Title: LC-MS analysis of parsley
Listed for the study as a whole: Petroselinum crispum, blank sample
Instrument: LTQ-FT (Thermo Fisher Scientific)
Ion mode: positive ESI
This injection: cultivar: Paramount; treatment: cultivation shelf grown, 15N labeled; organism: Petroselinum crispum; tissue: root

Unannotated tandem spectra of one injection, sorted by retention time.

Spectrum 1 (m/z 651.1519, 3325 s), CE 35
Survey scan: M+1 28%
271.0933 (100), 313.1937 (1), 403.1234 (2), 433.2460 (5), 475.2116 (4), 488.8222 (2), 489.4846 (2), 501.2958 (1), 519.1819 (60), 565.1420 (5), 607.4389 (1), 633.4516 (2)

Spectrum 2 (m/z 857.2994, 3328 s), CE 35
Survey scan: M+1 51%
270.9755 (17), 337.1431 (21), 355.2648 (9), 483.5350 (23), 515.1467 (7), 518.1609 (8), 519.2797 (18), 546.6349 (9), 549.2206 (8), 577.5383 (9), 639.1324 (7), 647.2167 (9), 649.7831 (12), 651.2606 (11), 655.5964 (10), 691.2792 (7), 695.4873 (14), 727.5703 (14), 759.4183 (12), 773.9780 (16), 780.3634 (17), 781.5447 (10), 809.3428 (9), 810.5099 (8), 813.7639 (8), 820.3846 (17), 838.6234 (39), 839.4315 (100)

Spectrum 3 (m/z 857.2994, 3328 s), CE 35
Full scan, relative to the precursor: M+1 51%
271.0997 (21), 337.2326 (17), 355.1285 (8), 491.3397 (12), 501.4340 (8), 509.3601 (10), 517.4332 (9), 519.1079 (20), 563.7427 (9), 621.2551 (9), 632.5118 (10), 647.1818 (13), 666.6196 (8), 675.3533 (14), 710.8234 (8), 720.2371 (11), 727.4439 (9), 728.4490 (20), 745.7146 (15), 791.5076 (11), 796.1829 (14), 803.2680 (10), 809.3464 (16), 813.6595 (12), 821.3328 (14), 827.3857 (15), 839.5096 (100), 840.3931 (78)

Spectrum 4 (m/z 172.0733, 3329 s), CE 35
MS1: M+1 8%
89.0408 (4), 90.0300 (1), 130.8899 (100), 144.1059 (2), 148.9305 (2), 153.9991 (13)

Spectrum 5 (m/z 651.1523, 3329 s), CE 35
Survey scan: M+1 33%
271.0529 (100), 313.1643 (1), 403.3322 (3), 433.1710 (5), 475.2026 (3), 488.2010 (2), 489.4099 (3), 501.1854 (1), 503.3464 (1), 519.2068 (61), 565.2391 (6), 607.2184 (2), 618.8187 (1), 632.1739 (2), 633.3679 (2)

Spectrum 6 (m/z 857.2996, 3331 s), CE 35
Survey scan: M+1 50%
266.9128 (14), 271.0262 (41), 365.2137 (19), 477.2658 (16), 485.4090 (47), 489.1033 (18), 519.2031 (57), 675.1966 (22), 679.7867 (16), 695.6113 (18), 719.4045 (17), 724.4133 (14), 725.4149 (35), 726.2731 (18), 751.3673 (21), 780.3488 (20), 782.8089 (29), 797.4494 (27), 809.4930 (22), 820.6091 (29), 823.7824 (31), 826.4465 (24), 827.4670 (23), 837.7591 (15), 838.5313 (54), 839.5321 (100), 841.2555 (50), 847.7556 (18)

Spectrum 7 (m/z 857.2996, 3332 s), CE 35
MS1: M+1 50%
271.1342 (16), 305.2320 (16), 325.1426 (18), 337.1851 (31), 355.3161 (17), 363.2167 (22), 473.2369 (12), 477.1038 (27), 519.3593 (37), 529.2814 (19), 533.1219 (13), 564.0165 (14), 570.3383 (19), 581.2857 (17), 627.7200 (19), 684.4728 (20), 725.4958 (31), 728.4000 (23), 733.6990 (14), 741.4572 (17), 753.8842 (15), 777.2880 (17), 796.7719 (21), 827.5060 (14), 839.4057 (100), 840.5563 (42), 841.6980 (12), 842.9434 (22)

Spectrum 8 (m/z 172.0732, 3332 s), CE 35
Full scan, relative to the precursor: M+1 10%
89.0320 (3), 90.0976 (2), 129.8327 (4), 131.0019 (100), 143.0689 (1), 144.0088 (3), 149.0769 (1), 154.0438 (15), 155.1446 (1)

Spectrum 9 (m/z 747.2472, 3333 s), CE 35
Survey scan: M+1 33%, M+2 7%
271.1152 (100), 272.1781 (19), 313.3026 (2), 419.3784 (1), 433.1920 (45), 434.2072 (14), 585.2777 (9), 586.3019 (7), 599.4033 (1), 600.4184 (1), 617.4506 (3), 671.1266 (1), 729.4377 (7), 730.3712 (2)

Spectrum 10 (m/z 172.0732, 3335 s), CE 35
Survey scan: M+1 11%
89.0400 (1), 110.0687 (1), 125.9946 (1), 130.9148 (100), 143.9418 (3), 148.8939 (1), 154.1120 (17), 157.1566 (1)

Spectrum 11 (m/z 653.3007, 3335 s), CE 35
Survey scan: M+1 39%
271.1912 (61), 272.1235 (86), 273.1897 (13), 323.3535 (5), 435.4537 (6), 459.2416 (4), 476.2796 (3), 482.4728 (4), 490.1211 (15), 498.4871 (6), 505.1832 (6), 519.1319 (21), 520.1868 (100), 521.2068 (39), 533.1232 (6), 542.7853 (4), 549.3536 (4), 554.0454 (4), 566.2979 (8), 587.8845 (5), 605.0760 (4), 607.4013 (6), 609.4772 (9), 615.2900 (7), 624.7191 (7), 634.3247 (16), 635.3306 (92), 638.4412 (5)

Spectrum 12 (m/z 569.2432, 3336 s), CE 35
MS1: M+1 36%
180.9531 (4), 277.1035 (2), 311.1270 (3), 317.1744 (2), 335.2798 (1), 389.3223 (12), 403.2710 (14), 420.4835 (8), 421.3276 (100), 438.2791 (2), 439.3052 (10), 492.7388 (2), 493.3876 (9), 533.4034 (1), 550.4039 (3), 551.3448 (11), 559.5574 (1)

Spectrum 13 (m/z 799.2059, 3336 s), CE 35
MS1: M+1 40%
235.0103 (20), 257.0623 (3), 271.2462 (100), 284.9937 (3), 303.2094 (16), 323.1057 (24), 331.2398 (6), 349.1480 (14), 367.2676 (11), 419.0812 (4), 433.1238 (30), 437.3383 (7), 529.2374 (3), 603.3635 (3), 617.0942 (20), 619.1711 (2), 636.8668 (4), 637.6962 (4), 651.3098 (3), 669.3196 (11), 717.1657 (4), 745.0914 (2), 745.7239 (3), 749.6616 (2), 755.6113 (8), 762.7607 (3), 780.0956 (4), 781.2864 (24)

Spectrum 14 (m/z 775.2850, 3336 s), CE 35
311.2263 (3), 343.1904 (2), 439.3229 (3), 447.4736 (8), 465.2103 (5), 523.2979 (3), 541.1567 (3), 591.2244 (11), 595.2280 (3), 605.4715 (3), 609.3461 (18), 613.4511 (5), 626.6605 (7), 627.4540 (20), 644.8421 (3), 645.4460 (24), 647.0790 (3), 663.2889 (5), 681.5091 (5), 697.3168 (3), 699.5603 (12), 720.3185 (3), 721.3560 (24), 725.2969 (7), 739.2810 (100), 743.3201 (8), 756.8013 (33), 757.4069 (81)

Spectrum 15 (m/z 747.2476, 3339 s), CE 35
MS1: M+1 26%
271.0703 (100), 313.1819 (1), 397.1315 (1), 417.3382 (2), 418.3873 (2), 419.3777 (2), 433.1433 (50), 434.1216 (1), 475.2933 (1), 567.2568 (2), 585.3236 (8), 598.2159 (7), 599.3510 (4), 616.1212 (8), 617.3496 (3), 670.3468 (2), 684.3469 (1), 703.5952 (2), 710.4272 (4), 711.3557 (1), 714.9468 (1), 728.3835 (11), 729.4443 (10)

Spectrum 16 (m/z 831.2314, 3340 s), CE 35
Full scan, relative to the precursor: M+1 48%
271.0897 (100), 277.1547 (2), 313.1751 (5), 367.2244 (5), 368.2899 (1), 433.2144 (6), 475.3687 (2), 483.3676 (2), 501.2754 (2), 519.1600 (90), 520.1601 (2), 525.2787 (2), 543.1848 (2), 547.3582 (8), 560.9053 (1), 564.7350 (1), 565.4383 (6), 582.7339 (2), 583.4402 (13), 699.3062 (2), 744.8618 (2), 745.5871 (3), 777.1534 (1), 795.2740 (4), 812.6053 (4), 813.4058 (15)

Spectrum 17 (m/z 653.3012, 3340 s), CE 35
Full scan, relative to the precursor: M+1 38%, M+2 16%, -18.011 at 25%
271.0969 (100), 272.0903 (71), 273.0673 (26), 323.2326 (5), 338.0829 (6), 405.1615 (7), 433.1779 (6), 434.0939 (12), 435.3603 (13), 445.5426 (6), 489.4717 (6), 490.3268 (5), 505.2629 (11), 518.3474 (5), 519.2255 (12), 520.1980 (61), 521.2453 (48), 523.0989 (7), 533.2893 (6), 554.6853 (6), 561.5257 (11), 565.2875 (5), 566.1345 (8), 609.4337 (6), 617.2562 (7), 634.2926 (26), 635.3894 (65), 636.3730 (6)

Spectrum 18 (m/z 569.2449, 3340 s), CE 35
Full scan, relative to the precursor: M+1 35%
181.0162 (4), 259.2035 (1), 276.9938 (1), 311.2103 (2), 317.1559 (1), 389.4224 (9), 403.2371 (9), 421.2273 (100), 422.0630 (1), 439.1880 (11), 492.7263 (2), 493.4203 (8), 550.4235 (2), 551.4153 (9)

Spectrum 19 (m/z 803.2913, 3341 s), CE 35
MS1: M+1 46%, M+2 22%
277.0221 (3), 347.1745 (4), 493.3697 (4), 509.3553 (4), 527.3614 (5), 551.4088 (8), 569.4356 (9), 578.1999 (9), 579.3010 (22), 585.4005 (4), 596.2009 (8), 597.2866 (24), 637.4600 (9), 653.7549 (5), 654.5723 (23), 655.3820 (100), 671.6955 (10), 672.3550 (32), 673.4703 (64), 708.6245 (4), 709.3947 (5), 726.2272 (6), 727.3973 (14), 758.4637 (4), 759.4306 (6), 767.4504 (14), 784.5646 (35), 785.4605 (96)

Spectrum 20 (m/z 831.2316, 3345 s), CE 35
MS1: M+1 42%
259.0392 (1), 271.1700 (100), 295.0122 (1), 313.1351 (4), 349.2506 (1), 367.2347 (2), 379.3211 (1), 433.2125 (5), 439.2541 (1), 475.1062 (3), 501.3206 (3), 519.1405 (90), 525.1942 (1), 543.0950 (1), 547.3384 (8), 561.0740 (2), 565.2263 (7), 583.3486 (14), 625.3190 (1), 745.2005 (7), 777.3489 (3), 795.3318 (6), 813.2733 (25)

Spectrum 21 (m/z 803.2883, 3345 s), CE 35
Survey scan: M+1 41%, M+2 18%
259.2242 (11), 275.2948 (4), 346.9153 (3), 491.3781 (4), 493.3113 (6), 509.2344 (9), 527.2359 (5), 551.3028 (8), 569.3821 (10), 578.2921 (5), 579.2993 (23), 585.4442 (5), 596.4095 (10), 597.3306 (23), 637.4068 (9), 654.3790 (24), 655.3763 (100), 671.6926 (5), 672.3752 (32), 673.3694 (75), 709.3140 (5), 726.3122 (4), 727.4282 (15), 758.5288 (3), 766.3901 (5), 767.4764 (15), 784.3844 (35), 785.3599 (90)

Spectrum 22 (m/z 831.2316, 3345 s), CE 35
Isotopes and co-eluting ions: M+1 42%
271.0473 (100), 272.1011 (7), 295.1746 (2), 313.1830 (3), 337.2625 (1), 349.2363 (1), 367.2904 (2), 433.2118 (7), 439.3759 (1), 475.1223 (3), 501.3314 (2), 519.2013 (82), 520.3127 (9), 525.2790 (2), 543.2151 (1), 547.2554 (4), 548.3802 (1), 561.2083 (2), 565.2381 (8), 566.3900 (2), 583.2896 (10), 584.2684 (3), 745.2635 (3), 777.2479 (3), 795.3256 (5), 796.3315 (1), 813.2169 (23), 814.3866 (5)

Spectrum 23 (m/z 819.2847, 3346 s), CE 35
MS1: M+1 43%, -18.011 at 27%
271.1861 (4), 381.2820 (3), 435.3362 (3), 437.2935 (3), 467.3473 (3), 485.0746 (6), 489.1638 (3), 543.3293 (4), 549.3926 (5), 561.2590 (7), 567.4119 (4), 577.3516 (6), 585.4593 (4), 594.5836 (5), 595.3452 (18), 613.4271 (20), 653.3431 (11), 670.4322 (16), 671.3440 (74), 672.0289 (4), 688.4284 (27), 689.4112 (100), 725.2125 (6), 743.4039 (8), 782.5615 (4), 783.4487 (9), 800.4185 (44), 801.3961 (92)

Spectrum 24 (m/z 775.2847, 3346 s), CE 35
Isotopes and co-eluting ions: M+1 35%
343.2706 (4), 429.2342 (4), 447.3392 (7), 459.2623 (5), 465.3495 (3), 527.3102 (4), 559.3879 (3), 573.4349 (5), 591.4449 (15), 595.1973 (5), 609.3481 (28), 613.3173 (7), 627.3128 (39), 644.7078 (4), 645.4457 (32), 663.3613 (5), 697.1691 (4), 699.4117 (13), 721.3257 (28), 725.3699 (14), 726.4166 (4), 738.8256 (18), 739.4601 (60), 742.7750 (12), 743.5059 (25), 756.6209 (15), 757.3212 (100), 766.3254 (3)

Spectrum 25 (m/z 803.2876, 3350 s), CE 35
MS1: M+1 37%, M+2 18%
259.2626 (7), 347.2149 (4), 439.1398 (3), 491.2676 (3), 493.3504 (4), 509.3636 (4), 511.3900 (4), 551.3914 (5), 568.6340 (3), 569.4821 (9), 578.4369 (3), 579.3407 (21), 585.4336 (6), 596.3143 (4), 597.3049 (20), 636.9064 (4), 637.5699 (7), 654.4269 (22), 655.3951 (98), 672.4881 (19), 673.4130 (69), 709.4587 (5), 726.5322 (3), 727.4644 (12), 766.4615 (5), 767.4788 (17), 784.4003 (34), 785.3959 (100)

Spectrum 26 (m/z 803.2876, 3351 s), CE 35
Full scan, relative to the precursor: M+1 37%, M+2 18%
259.2245 (6), 275.2271 (2), 347.3222 (5), 381.2323 (3), 491.4009 (3), 493.3541 (3), 511.4445 (3), 551.4611 (5), 569.3055 (9), 579.3273 (19), 580.3664 (3), 585.4055 (3), 597.3602 (17), 598.2679 (2), 637.3323 (7), 654.8062 (6), 655.4141 (78), 656.4094 (19), 673.3351 (56), 674.3416 (14), 681.4470 (3), 709.2778 (5), 727.3732 (11), 728.4251 (3), 767.3790 (13), 768.4877 (3), 785.3931 (100), 786.4082 (22)

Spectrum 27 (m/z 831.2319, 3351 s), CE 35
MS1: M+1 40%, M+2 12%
271.1159 (100), 272.1969 (9), 295.1368 (2), 313.2672 (2), 337.2524 (1), 349.3253 (2), 367.2087 (2), 379.2876 (1), 433.1741 (8), 475.2224 (3), 501.2775 (2), 519.1852 (92), 520.2753 (15), 543.3619 (2), 547.2792 (6), 548.2994 (1), 561.1660 (1), 565.2149 (7), 566.3760 (2), 583.3679 (11), 584.4406 (2), 745.2395 (4), 777.1990 (2), 778.4182 (1), 795.2792 (4), 796.4819 (2), 813.2921 (18), 814.3728 (8)

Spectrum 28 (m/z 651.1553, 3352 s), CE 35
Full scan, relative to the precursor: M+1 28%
271.2016 (100), 313.1932 (3), 403.3114 (2), 433.2736 (5), 475.2869 (4), 519.1904 (57), 565.2596 (5), 633.3230 (3)

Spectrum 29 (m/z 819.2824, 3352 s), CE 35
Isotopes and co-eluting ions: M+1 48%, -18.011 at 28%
271.1492 (2), 291.2330 (3), 305.2444 (4), 309.1174 (4), 317.1925 (2), 343.3805 (2), 347.3801 (5), 381.2999 (4), 543.4963 (4), 561.1038 (3), 567.3044 (3), 577.3527 (7), 594.4749 (4), 595.3481 (24), 612.0935 (4), 613.3981 (23), 653.3633 (12), 670.5311 (15), 671.3827 (61), 688.5914 (29), 689.4097 (100), 690.2376 (3), 725.4697 (6), 743.3820 (11), 782.8865 (3), 783.5116 (6), 800.3353 (17), 801.4379 (77)

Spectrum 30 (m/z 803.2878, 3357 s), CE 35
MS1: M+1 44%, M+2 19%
259.2624 (7), 275.1237 (2), 347.1547 (4), 381.2097 (2), 439.2648 (2), 455.3205 (2), 477.2065 (2), 491.3522 (3), 493.3438 (3), 509.4268 (4), 527.2609 (2), 551.4040 (5), 569.3706 (7), 579.3412 (16), 580.3668 (2), 585.4026 (2), 597.3293 (16), 598.3500 (2), 637.3560 (8), 655.4342 (85), 656.4076 (9), 673.3611 (58), 674.3766 (7), 709.3348 (6), 727.3448 (10), 767.3967 (13), 785.3734 (100), 786.4952 (9)
